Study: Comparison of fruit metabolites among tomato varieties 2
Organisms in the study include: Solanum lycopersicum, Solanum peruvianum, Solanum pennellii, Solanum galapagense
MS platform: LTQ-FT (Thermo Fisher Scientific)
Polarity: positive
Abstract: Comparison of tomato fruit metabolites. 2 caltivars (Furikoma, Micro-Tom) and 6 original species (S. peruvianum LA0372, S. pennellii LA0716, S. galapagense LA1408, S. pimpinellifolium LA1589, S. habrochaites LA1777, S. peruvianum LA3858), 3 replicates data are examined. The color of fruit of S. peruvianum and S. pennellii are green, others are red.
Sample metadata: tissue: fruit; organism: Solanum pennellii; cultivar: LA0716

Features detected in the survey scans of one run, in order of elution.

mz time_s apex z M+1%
1205.715 2717 1.1e5 2 115
1423.901 2717 5.2e4 1 86
1019.647 2717 4.6e4 1 71
976.553 2717 3.0e4 2 82
981.588 2717 2.1e4 - -
961.078 2717 1.9e4 - -
850.319 2717 1.8e4 - -
969.070 2719 1.4e5 1 16
387.234 2719 1.3e5 1 11
285.135 2719 9.6e4 - -
994.652 2719 9.5e4 1 47
966.544 2719 9.1e4 1 31
850.337 2719 7.0e4 1 47
472.304 2719 6.8e4 - -
709.474 2719 6.4e4 1 51
562.366 2719 6.0e4 - -
843.525 2719 5.6e4 - -
472.300 2719 3.1e4 - -
1440.879 2719 3.1e4 - -
492.310 2719 2.9e4 - -
1102.720 2719 2.8e4 - -
931.563 2719 2.7e4 - -
387.247 2719 2.1e4 - -
458.295 2719 1.6e4 - -
506.325 2719 1.5e4 - -
972.528 2719 1.3e4 - -
931.582 2721 4.0e4 - -
966.680 2721 3.7e4 - -
1214.207 2721 2.7e4 2 107
966.700 2721 2.3e4 - -
731.917 2723 3.5e4 - -
661.462 2723 3.3e4 - -
545.348 2723 2.4e4 - -
476.297 2725 4.1e4 - -
699.413 2725 3.0e4 - -
678.486 2727 1.5e5 1 28
506.338 2727 4.7e4 - -
249.207 2727 2.2e4 - -
1047.574 2728 2.1e4 2 95
699.046 2728 1.6e4 - -
380.034 2730 1.5e5 - -
376.035 2730 7.2e4 - -
617.431 2730 4.1e4 1 39
308.002 2730 2.4e4 - -
611.290 2730 1.8e4 - -
309.999 2730 1.7e4 - -
379.035 2730 1.2e4 - -
655.390 2732 7.4e4 1 25
810.425 2732 6.1e4 2 82
489.308 2732 5.9e4 - -
1123.695 2732 5.1e4 1 59
540.615 2732 2.2e4 - -
639.413 2732 1.9e4 - -
1001.558 2732 1.7e4 - -
635.445 2732 1.6e4 - -
1097.593 2734 2.0e4 - -
740.466 2734 1.7e4 - -
511.292 2734 1.5e4 - -
506.338 2735 8.8e4 1 17
489.310 2735 7.1e4 - -
471.291 2735 3.7e4 - -
573.402 2735 3.3e4 - -
753.562 2735 2.5e4 1 57
985.588 2735 2.3e4 - -
527.266 2735 1.6e4 - -
853.334 2737 2.5e4 - -
310.312 2737 2.3e4 - -
611.360 2739 7.4e4 1 46
850.338 2739 6.8e4 1 54
709.469 2739 5.6e4 1 56
982.643 2739 4.6e4 - -
318.664 2739 3.3e4 - -
705.430 2739 2.9e4 - -
591.429 2739 2.6e4 - -
592.506 2739 1.8e4 - -
1440.814 2739 1.7e4 - -
471.308 2739 1.5e4 - -
915.612 2739 1.3e4 - -
966.571 2741 1.6e5 1 76
559.367 2741 7.7e4 - -
609.279 2741 7.2e4 - -
994.650 2741 6.3e4 1 67
573.407 2741 5.7e4 - -
966.544 2741 5.4e4 - -
1019.647 2741 4.9e4 - -
966.679 2741 2.8e4 - -
969.071 2743 1.2e5 - -
1205.712 2743 7.3e4 2 129
731.414 2743 5.7e4 2 71
595.389 2743 4.4e4 - -
604.451 2743 3.7e4 - -
369.229 2743 3.4e4 - -
1214.709 2743 3.0e4 - -
843.525 2743 2.8e4 - -
1440.879 2743 2.6e4 1 88
1389.894 2743 2.4e4 - -
1084.562 2743 1.8e4 - -
471.301 2745 1.2e5 - -
852.333 2745 6.2e4 - -
913.550 2745 6.0e4 1 58
1440.930 2745 4.7e4 1 92
913.528 2745 3.9e4 - -
1424.906 2745 3.3e4 - -
1206.186 2745 3.2e4 - -
590.416 2745 2.9e4 - -
969.017 2745 2.1e4 - -
1424.797 2745 1.5e4 - -
961.584 2747 2.1e4 - -
971.525 2747 1.7e4 - -
949.452 2749 2.2e4 - -
1101.689 2749 1.7e4 - -
285.135 2751 9.0e4 - -
969.574 2751 6.9e4 - -
950.524 2751 6.7e4 1 38
560.424 2751 6.0e4 - -
1205.725 2751 4.9e4 - -
731.420 2751 4.6e4 - -
971.552 2751 4.4e4 - -
967.547 2751 2.5e4 - -
949.427 2751 2.3e4 - -
949.676 2751 2.1e4 - -
493.326 2754 4.5e4 - -
369.231 2754 4.3e4 - -
976.557 2754 4.3e4 2 100
1495.765 2754 2.8e4 - -
756.552 2754 2.3e4 - -
551.362 2756 3.6e4 - -
457.268 2756 3.5e4 - -
285.133 2756 3.2e4 - -
387.246 2756 2.2e4 - -
567.338 2760 8.5e4 - -
1101.719 2760 4.0e4 1 75
567.332 2762 6.6e4 - -
1084.588 2762 5.5e4 - -
591.506 2762 4.4e4 - -
318.663 2762 3.7e4 - -
529.376 2762 3.0e4 - -
1102.719 2764 2.6e4 - -
696.424 2764 2.2e4 - -
530.410 2764 1.8e4 - -
380.033 2766 1.6e5 1 15
523.306 2766 1.1e5 - -
516.393 2766 1.0e5 1 26
377.042 2766 8.1e4 - -
502.367 2766 6.4e4 1 22
507.332 2766 6.3e4 - -
485.351 2766 6.2e4 1 33
540.614 2766 3.9e4 3 73
753.558 2766 3.5e4 1 55
932.639 2766 2.6e4 - -
915.611 2766 2.3e4 - -
1118.740 2766 2.2e4 - -
523.298 2766 1.8e4 - -
376.035 2768 8.7e4 - -
810.423 2768 8.0e4 2 74
472.365 2768 6.2e4 1 30
1123.694 2768 4.8e4 1 76
591.500 2768 3.9e4 - -
1190.804 2768 3.3e4 - -
463.304 2768 3.3e4 - -
782.572 2768 2.7e4 - -
308.002 2768 2.6e4 - -
414.320 2768 2.5e4 - -
758.565 2768 1.6e4 - -
610.273 2768 1.5e4 - -
380.035 2770 1.6e5 1 15
441.324 2770 6.9e4 1 37
479.280 2770 5.0e4 - -
1097.594 2770 2.4e4 - -
489.309 2770 2.1e4 - -
1047.569 2770 1.9e4 - -
1214.818 2770 1.6e4 - -
503.384 2771 5.6e4 - -
472.368 2774 8.8e4 - -
397.296 2774 2.7e4 - -
285.134 2774 2.1e4 - -
609.279 2776 8.7e4 1 29
502.381 2776 4.3e4 - -
852.334 2776 3.4e4 - -
731.415 2776 3.4e4 - -
966.518 2776 1.4e4 - -
966.567 2778 1.2e5 1 64
949.621 2778 1.1e5 1 51
949.521 2778 1.0e5 1 36
969.070 2778 9.1e4 - -
756.551 2778 3.8e4 1 35
977.057 2778 3.7e4 - -
559.366 2778 3.5e4 - -
457.268 2778 2.6e4 - -
472.357 2778 1.2e4 - -
950.545 2780 1.5e5 1 52
913.571 2780 1.2e5 1 55
967.595 2780 1.0e5 - -
285.135 2780 5.3e4 - -
716.520 2780 3.7e4 - -
428.341 2780 2.7e4 - -
709.475 2780 2.6e4 - -
1190.761 2780 2.3e4 - -
756.537 2780 2.3e4 - -
1190.836 2782 1.4e5 1 61
